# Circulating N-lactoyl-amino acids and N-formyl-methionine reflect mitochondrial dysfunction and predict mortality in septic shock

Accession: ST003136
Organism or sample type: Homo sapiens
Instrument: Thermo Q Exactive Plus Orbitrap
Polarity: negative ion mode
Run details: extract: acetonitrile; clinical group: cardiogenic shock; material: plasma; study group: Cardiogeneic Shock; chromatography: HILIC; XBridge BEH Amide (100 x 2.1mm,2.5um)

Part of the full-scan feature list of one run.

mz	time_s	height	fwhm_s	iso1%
289.189	227	7.6e4	5	-
208.062	227	7.6e4	15	-
168.041	227	7.5e4	6	-
314.151	227	6.7e4	11	-
224.028	229	7.4e5	7	-
210.932	229	4.7e5	7	-
137.024	229	3.8e5	6	-
303.652	229	2.9e5	13	-
273.092	229	2.2e5	7	-
296.644	229	2.1e5	9	39
236.103	229	2.1e5	7	-
277.145	229	2.0e5	7	-
163.007	229	1.7e5	10	-
226.024	229	1.5e5	6	-
162.023	229	1.3e5	10	-
227.021	229	1.3e5	6	-
209.934	229	1.2e5	10	-
206.017	229	9.3e4	8	-
130.087	229	9.1e4	9	-
322.660	229	8.1e4	10	-
201.077	229	5.2e4	11	-
172.958	229	5.1e4	5	-
597.365	230	8.4e5	5	35
315.042	230	5.8e5	10	12
289.637	230	5.8e5	5	27
381.098	230	5.8e5	6	22
300.019	230	5.3e5	5	-
309.652	230	4.9e5	9	29
197.046	230	4.6e5	7	-
300.629	230	4.5e5	5	-
623.344	230	4.2e5	5	-
181.072	230	4.2e5	9	-
166.835	230	3.8e5	9	-
112.052	230	3.6e5	64	-
262.039	230	3.3e5	6	28
100.023	230	3.0e5	6	-
160.936	230	2.9e5	5	-
201.113	230	2.6e5	6	-
539.250	230	2.3e5	5	-
343.995	230	2.2e5	9	-
